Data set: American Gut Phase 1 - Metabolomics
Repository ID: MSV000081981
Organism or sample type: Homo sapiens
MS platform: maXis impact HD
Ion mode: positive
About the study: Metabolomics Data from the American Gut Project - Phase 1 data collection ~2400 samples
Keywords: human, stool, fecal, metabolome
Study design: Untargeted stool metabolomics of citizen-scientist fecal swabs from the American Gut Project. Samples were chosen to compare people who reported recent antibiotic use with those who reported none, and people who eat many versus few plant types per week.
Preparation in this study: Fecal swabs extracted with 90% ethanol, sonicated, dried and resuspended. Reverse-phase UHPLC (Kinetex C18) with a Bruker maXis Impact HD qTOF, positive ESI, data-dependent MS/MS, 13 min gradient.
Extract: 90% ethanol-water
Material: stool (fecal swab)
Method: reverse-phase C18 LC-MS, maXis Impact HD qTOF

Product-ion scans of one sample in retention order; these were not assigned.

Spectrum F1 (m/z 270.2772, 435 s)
115.092/4|148.084/4|172.124/10|209.125/5|213.128/5|218.868/5|228.229/26|253.111/7|270.279/100

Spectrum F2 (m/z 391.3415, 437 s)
85.102/10|89.060/67|99.116/29|133.085/55|177.112/47|195.092/6|195.123/100|196.130/9|197.224/9|391.338/60

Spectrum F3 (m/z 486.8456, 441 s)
89.060/87|133.085/100|146.094/40|166.089/32|177.111/76|221.135/30|276.162/32|293.226/34|478.332/71|478.831/27

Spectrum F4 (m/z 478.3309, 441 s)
89.059/100|133.084/47|144.079/17|166.092/19|177.114/44|199.124/16|221.138/24|283.264/31|333.182/20|471.328/17

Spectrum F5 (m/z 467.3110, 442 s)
85.099/4|89.059/20|133.084/20|135.095/6|155.099/13|177.114/21|210.094/4|351.203/15|351.701/5|467.310/100

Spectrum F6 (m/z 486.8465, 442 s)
85.101/22|89.061/100|133.085/67|177.115/31|188.100/24|373.209/23|478.332/52|478.831/40|485.307/27|486.851/23

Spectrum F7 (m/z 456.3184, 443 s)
89.061/100|133.084/75|155.099/16|166.085/19|167.094/16|177.112/15|188.104/19|221.134/26|300.300/19|377.216/27

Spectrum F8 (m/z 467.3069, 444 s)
133.087/30|183.032/10|197.103/13|267.137/12|283.272/16|351.220/10|421.350/27|449.385/10|465.321/16|467.311/100

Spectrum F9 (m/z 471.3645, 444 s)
97.069/5|133.086/4|163.144/5|272.699/4|277.081/7|291.285/4|322.308/9|455.321/5|467.802/5|471.364/100

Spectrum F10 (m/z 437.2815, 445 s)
81.071/30|95.087/31|98.982/33|109.098/38|146.096/27|205.022/25|247.154/29|377.262/100|378.266/43|435.312/29

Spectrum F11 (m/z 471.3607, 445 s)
77.032/3|109.105/4|117.092/3|135.117/5|237.232/4|351.201/4|385.260/4|413.181/4|469.332/4|471.363/100

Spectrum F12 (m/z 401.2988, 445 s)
85.028/100|89.061/62|102.067/51|123.118/40|133.087/61|171.137/37|177.108/54|341.264/75|358.191/35|399.312/38

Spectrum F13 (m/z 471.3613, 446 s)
89.054/4|135.117/4|157.120/4|175.129/4|191.179/4|237.210/3|333.189/3|353.318/3|377.205/4|471.362/100

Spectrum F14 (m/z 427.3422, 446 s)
85.029/25|163.115/16|165.090/18|173.098/13|300.354/13|336.323/14|367.286/20|377.354/22|425.279/68|427.342/100

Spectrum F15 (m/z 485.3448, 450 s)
182.097/3|202.087/4|231.156/3|254.100/4|280.231/4|390.801/4|433.778/6|468.353/4|481.318/4|485.347/100

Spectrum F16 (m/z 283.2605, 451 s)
121.100/11|123.113/8|171.907/9|187.128/6|210.130/8|232.896/6|242.238/12|242.290/12|281.288/5|283.263/100

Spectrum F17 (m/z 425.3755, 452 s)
85.029/100|96.085/23|153.131/16|172.016/15|281.312/20|283.262/14|333.319/26|334.318/16|423.352/15|425.371/57

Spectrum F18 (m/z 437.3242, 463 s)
85.030/8|95.083/7|98.983/7|123.115/6|164.961/7|199.003/7|367.209/7|435.307/7|435.357/11|437.319/100

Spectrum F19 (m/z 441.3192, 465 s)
85.100/5|121.102/5|123.115/12|139.139/6|151.109/5|177.112/7|272.071/5|349.195/7|439.341/11|441.316/100

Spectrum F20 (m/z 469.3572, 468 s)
109.106/11|138.005/8|176.088/8|177.113/12|187.040/9|289.286/13|290.286/13|466.325/16|467.322/10|469.357/100

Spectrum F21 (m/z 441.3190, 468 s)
81.069/8|93.070/8|95.086/7|109.100/8|111.120/7|125.131/13|153.166/8|167.185/9|225.162/9|441.320/100

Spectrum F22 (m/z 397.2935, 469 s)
102.056/9|153.043/6|155.141/7|177.073/7|221.126/7|282.227/7|317.281/7|340.267/10|395.371/9|397.294/100

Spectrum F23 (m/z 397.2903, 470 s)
138.133/9|185.945/7|225.096/6|321.825/6|335.297/5|380.317/9|395.356/8|397.294/100

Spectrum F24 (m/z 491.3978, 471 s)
89.059/9|115.101/5|185.128/6|283.261/5|297.277/100|298.282/36|311.296/21|321.086/6|377.203/6|489.323/12

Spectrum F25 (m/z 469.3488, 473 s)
124.082/15|137.134/17|141.125/14|149.902/15|289.289/16|301.298/14|311.297/34|406.299/21|467.329/18|469.353/100

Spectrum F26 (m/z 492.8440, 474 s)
89.058/16|133.085/23|167.155/9|177.113/14|221.141/11|267.271/8|311.293/100|312.299/18|477.387/8|490.361/12

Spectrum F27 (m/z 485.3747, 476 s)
81.031/9|115.109/5|117.090/5|175.132/7|224.107/4|303.326/6|338.346/7|429.292/5|468.368/6|483.332/100

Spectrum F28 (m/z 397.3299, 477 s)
109.102/9|193.197/5|195.121/8|245.097/6|248.104/6|280.268/7|282.281/6|296.292/8|395.366/8|397.332/100

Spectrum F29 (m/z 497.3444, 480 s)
91.080/1|111.120/2|253.984/2|377.321/2|387.227/2|466.101/2|479.357/2|495.295/3|495.323/2|497.346/100

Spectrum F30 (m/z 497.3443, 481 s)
97.102/3|98.985/2|133.085/2|163.147/2|184.075/3|261.170/2|311.290/2|449.381/2|495.356/2|497.345/100

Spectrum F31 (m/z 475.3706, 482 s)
109.100/11|114.129/12|122.120/11|157.045/8|204.156/12|236.142/17|267.275/11|284.271/20|311.295/100|473.344/15

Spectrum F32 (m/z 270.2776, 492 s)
83.085/9|90.057/6|97.100/6|211.089/4|213.127/8|253.271/5|254.218/4|270.279/100

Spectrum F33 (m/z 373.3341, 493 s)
149.128/4|193.164/4|241.159/4|267.268/14|291.211/4|311.295/100|312.302/18|355.068/9|356.239/4|371.100/6

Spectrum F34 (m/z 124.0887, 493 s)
83.058/6|101.098/11|124.086/100

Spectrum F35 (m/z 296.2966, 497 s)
83.087/8|93.070/13|97.086/9|116.051/7|127.113/8|129.049/7|211.166/9|278.300/10|279.288/8|296.296/100

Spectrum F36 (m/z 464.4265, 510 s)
109.104/15|133.087/23|179.108/14|299.058/14|311.296/100|312.282/22|341.211/17|380.689/17|447.407/48|448.406/22

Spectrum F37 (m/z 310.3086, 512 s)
179.089/4|214.867/4|232.093/5|239.182/6|240.262/5|269.112/6|270.280/7|291.296/10|292.296/7|310.309/100

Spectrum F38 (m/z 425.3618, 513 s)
86.032/3|87.044/4|135.112/3|150.134/3|267.183/2|334.319/2|384.744/2|407.264/2|423.355/3|425.360/100

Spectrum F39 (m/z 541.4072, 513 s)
87.045/12|102.092/3|121.096/4|195.152/5|200.135/3|283.265/9|347.178/4|538.383/11|538.876/3|541.408/100

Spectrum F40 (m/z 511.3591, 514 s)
87.043/5|108.085/4|117.092/9|166.126/8|175.131/17|217.159/4|245.226/4|313.293/4|509.312/4|511.362/100

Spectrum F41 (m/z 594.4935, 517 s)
117.090/9|173.149/5|212.152/4|310.315/5|339.326/100|340.329/30|577.468/12|578.471/5|591.379/4|594.491/22

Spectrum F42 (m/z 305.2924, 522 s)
123.091/10|135.090/3|154.160/3|177.140/4|180.107/3|248.117/3|263.828/4|290.266/3|290.292/8|305.294/100

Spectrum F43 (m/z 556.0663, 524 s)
89.060/88|117.086/95|175.137/71|177.109/78|202.149/76|313.195/66|329.252/62|553.340/98|553.427/95|554.427/100

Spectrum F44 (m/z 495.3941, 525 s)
98.984/100|104.110/10|116.994/23|267.172/19|373.845/15|435.360/17|436.353/8|457.336/13|493.339/15|493.414/8

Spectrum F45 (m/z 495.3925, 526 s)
98.984/100|116.998/7|176.139/5|233.235/5|267.169/16|435.362/17|436.351/10|438.382/4|456.377/4|457.338/8

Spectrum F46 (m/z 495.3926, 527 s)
87.045/6|98.985/100|116.993/6|150.016/5|267.170/21|435.356/27|436.368/8|457.256/5|457.364/4|493.220/5

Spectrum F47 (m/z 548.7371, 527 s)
117.092/100|175.131/45|198.907/16|233.176/40|262.204/14|291.227/17|350.039/14|545.383/27|545.861/17|545.890/34

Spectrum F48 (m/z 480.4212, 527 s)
85.100/6|87.043/8|89.061/5|98.984/100|100.986/12|116.996/10|192.077/5|276.872/5|436.364/10|465.371/7

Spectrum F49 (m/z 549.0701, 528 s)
115.077/13|117.090/100|175.132/71|176.133/7|206.139/6|229.125/8|233.173/41|273.250/7|282.272/8|545.885/9

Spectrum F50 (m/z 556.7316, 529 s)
81.030/29|98.985/30|108.085/21|117.090/93|124.086/100|175.135/76|176.132/21|233.175/66|286.217/19|429.284/31

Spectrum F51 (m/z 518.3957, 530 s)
84.045/100|98.984/58|131.068/12|200.116/14|267.168/16|435.358/25|436.365/15|515.349/42|516.350/17|516.375/19

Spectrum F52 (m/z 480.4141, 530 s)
98.983/100|100.985/15|147.103/6|162.909/5|180.116/8|187.115/5|267.175/12|312.302/6|436.312/5|445.117/6

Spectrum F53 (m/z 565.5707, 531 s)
117.090/13|281.293/16|282.278/75|283.281/12|299.306/18|309.323/13|310.311/90|311.311/11|327.337/20|565.565/100

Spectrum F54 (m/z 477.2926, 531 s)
98.984/100|99.078/2|116.995/5|253.039/2|267.173/15|268.180/4|365.172/2|421.242/4|435.358/15|436.363/6

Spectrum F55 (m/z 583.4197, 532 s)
198.912/13|282.279/16|287.942/13|475.992/14|535.526/12|558.016/40|568.539/13|580.249/11|581.406/11|583.420/100

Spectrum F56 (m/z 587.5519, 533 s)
117.093/16|393.973/12|413.980/10|421.234/9|476.005/14|558.019/88|559.020/10|585.469/14|586.039/69|587.545/100

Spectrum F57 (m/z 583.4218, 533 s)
204.133/18|245.934/31|264.263/20|282.272/18|315.234/45|558.017/87|568.527/20|581.411/22|581.898/20|583.426/100

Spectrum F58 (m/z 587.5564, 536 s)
145.119/6|285.952/7|349.959/8|429.290/5|558.024/28|569.519/6|585.083/5|585.479/30|586.047/27|587.550/100

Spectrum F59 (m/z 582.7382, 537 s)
117.092/43|133.087/22|169.201/20|175.137/20|186.128/43|215.148/31|233.179/29|282.283/43|558.014/100|579.420/31

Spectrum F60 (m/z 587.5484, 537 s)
115.073/10|117.088/8|175.133/7|212.912/10|475.180/7|558.015/32|559.021/10|585.471/19|586.046/62|587.553/100

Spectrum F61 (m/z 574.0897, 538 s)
81.032/16|99.079/16|117.091/100|137.108/11|175.136/23|186.125/22|215.145/24|233.180/24|244.164/12|572.037/26

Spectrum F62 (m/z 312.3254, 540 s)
99.111/6|156.081/8|197.149/4|214.948/5|270.276/6|279.818/5|295.215/6|296.291/5|310.310/9|312.328/100

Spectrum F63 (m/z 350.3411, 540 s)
109.097/13|221.057/7|279.200/10|283.816/6|294.142/6|307.027/6|323.345/8|333.328/11|348.294/6|350.339/100

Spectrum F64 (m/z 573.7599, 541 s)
81.031/29|117.090/75|175.132/100|186.122/37|215.141/14|233.173/21|234.178/17|244.170/23|448.317/14|572.030/48

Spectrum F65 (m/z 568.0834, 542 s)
281.296/17|282.279/100|283.282/26|299.307/23|309.326/13|310.310/93|311.314/22|327.340/17|565.567/74|566.569/38

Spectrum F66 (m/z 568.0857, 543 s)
281.292/11|282.278/100|283.283/19|299.305/12|309.325/15|310.311/81|311.315/26|327.338/18|565.565/71|566.568/36

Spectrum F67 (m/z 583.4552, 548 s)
81.031/2|117.090/6|175.133/4|186.123/3|299.254/5|558.014/10|580.526/4|581.419/6|581.917/3|583.453/100

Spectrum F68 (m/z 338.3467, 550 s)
83.088/11|109.103/13|123.117/10|184.172/13|225.223/8|237.216/10|247.139/10|256.265/14|301.291/11|338.343/100

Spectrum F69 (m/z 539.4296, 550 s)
198.911/4|281.292/7|282.280/32|283.280/20|299.303/11|420.798/4|536.514/6|537.250/4|537.536/13|539.424/100

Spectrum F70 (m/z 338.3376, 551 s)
83.085/8|85.101/9|100.071/9|107.084/9|170.156/9|206.200/9|211.149/9|281.263/10|321.318/13|338.340/100

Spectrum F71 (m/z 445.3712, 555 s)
123.111/31|137.123/29|201.868/36|361.027/40|399.239/59|403.363/33|425.161/41|443.315/82|443.334/100|445.368/81

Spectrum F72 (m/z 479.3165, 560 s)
98.984/100|100.989/7|116.994/10|267.171/10|268.170/4|431.352/4|435.361/16|436.359/7|477.293/3|477.409/3

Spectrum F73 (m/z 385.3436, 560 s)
97.064/46|109.064/49|184.169/22|204.133/20|227.185/20|324.266/21|338.341/64|339.349/26|383.276/100|383.331/28

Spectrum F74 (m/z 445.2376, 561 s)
111.125/11|119.084/10|139.082/21|193.112/13|226.049/10|417.378/10|443.311/31|443.332/38|443.402/10|445.241/100

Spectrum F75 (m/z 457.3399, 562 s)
188.038/6|190.905/7|192.066/5|199.009/6|289.140/5|397.195/7|410.393/7|441.151/5|455.395/5|457.343/100

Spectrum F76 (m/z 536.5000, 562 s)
177.116/9|236.208/8|256.266/9|262.253/40|271.239/9|280.266/9|282.279/100|299.256/10|479.323/15|518.498/16

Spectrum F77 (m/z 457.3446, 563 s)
119.088/5|125.092/4|153.090/4|178.113/4|289.148/6|371.346/5|413.371/4|414.980/6|455.381/4|457.342/100

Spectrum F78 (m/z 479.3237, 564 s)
95.047/3|98.984/100|110.105/3|116.994/7|177.080/4|267.171/32|286.198/3|311.138/8|435.354/14|479.326/30

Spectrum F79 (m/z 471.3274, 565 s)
98.982/7|203.123/6|207.098/6|282.288/6|291.166/6|312.216/6|422.424/8|443.336/7|468.233/9|471.331/100

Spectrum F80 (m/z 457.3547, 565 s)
97.098/66|137.009/63|183.175/59|185.133/73|188.042/76|219.044/66|271.165/100|411.269/98|414.978/71|415.508/76

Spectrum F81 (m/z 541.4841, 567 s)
243.230/6|282.279/7|283.280/17|299.258/100|300.265/16|313.277/6|372.162/6|523.475/42|524.470/19|538.537/9

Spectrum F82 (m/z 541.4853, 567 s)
87.043/8|97.101/6|282.293/7|283.271/6|285.238/9|299.257/100|300.261/29|327.203/6|523.477/37|524.483/14

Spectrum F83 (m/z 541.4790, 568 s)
97.101/10|109.099/10|282.276/13|299.256/100|300.253/16|301.269/19|523.463/31|524.475/20|525.467/8|538.551/8

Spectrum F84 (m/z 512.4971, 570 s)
83.088/48|217.072/56|256.262/51|266.288/66|283.174/61|284.293/46|311.170/34|430.153/47|494.497/76|510.402/100

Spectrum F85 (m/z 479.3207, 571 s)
98.984/100|100.997/5|124.940/6|267.169/11|311.133/4|431.377/6|435.354/11|435.380/10|436.373/6|479.318/43

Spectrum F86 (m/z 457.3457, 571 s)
85.023/49|113.098/49|118.997/44|286.222/56|289.156/100|316.164/56|411.273/91|413.381/47|455.232/58|455.279/42

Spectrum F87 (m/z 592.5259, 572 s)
204.159/11|310.312/30|313.274/14|327.334/21|577.522/12|589.381/22|589.424/25|590.356/13|590.407/14|592.532/100

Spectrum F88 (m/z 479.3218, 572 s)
98.984/100|100.988/8|116.991/6|124.939/15|267.170/19|268.178/9|311.145/7|435.362/23|437.355/7|479.325/86

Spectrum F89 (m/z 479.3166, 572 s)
80.976/5|98.984/100|116.990/5|127.150/4|129.063/4|157.081/4|267.172/15|311.139/5|435.357/9|436.361/12

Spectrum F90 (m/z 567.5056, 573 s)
97.099/14|254.285/16|266.284/40|268.271/18|282.278/34|284.294/52|310.309/21|534.523/27|552.538/100|565.572/22

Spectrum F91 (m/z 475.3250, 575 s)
82.888/8|98.984/100|116.993/9|246.088/10|267.171/18|293.211/8|435.362/18|472.328/16|473.310/21|475.327/9

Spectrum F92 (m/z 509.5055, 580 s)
253.264/15|254.248/100|255.251/35|271.273/10|281.297/12|282.276/90|283.259/10|310.316/13|488.506/12|509.500/65

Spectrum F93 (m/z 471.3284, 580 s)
176.064/4|184.203/4|227.195/8|284.184/4|301.219/4|351.259/4|380.311/4|468.419/6|469.341/4|471.331/100

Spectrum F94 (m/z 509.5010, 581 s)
176.963/11|254.247/100|255.250/14|256.258/13|271.291/12|272.277/13|281.294/12|282.278/52|283.170/13|283.277/12

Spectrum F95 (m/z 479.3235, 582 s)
98.982/56|116.994/17|124.938/5|267.171/6|303.737/6|311.138/7|435.359/11|436.361/5|462.546/5|479.325/100

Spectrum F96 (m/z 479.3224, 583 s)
98.984/45|116.995/6|157.120/4|267.174/14|268.172/4|311.141/10|435.355/14|436.366/6|437.384/4|479.322/100

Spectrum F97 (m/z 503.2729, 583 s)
97.102/31|121.098/26|136.123/34|278.249/36|341.273/40|343.176/29|457.283/100|500.841/27|501.332/53|501.371/42

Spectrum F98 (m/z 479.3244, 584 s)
87.040/3|98.984/53|116.997/6|124.936/3|159.925/4|311.136/8|330.795/4|435.356/4|436.368/4|479.322/100

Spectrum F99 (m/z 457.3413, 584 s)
152.039/6|171.016/9|245.115/7|256.261/7|289.162/10|323.271/8|415.207/6|454.398/9|455.430/6|457.339/100

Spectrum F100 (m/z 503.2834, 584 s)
80.950/7|223.898/6|248.198/5|273.003/6|341.267/6|399.235/6|457.277/19|458.280/5|501.365/14|503.281/100
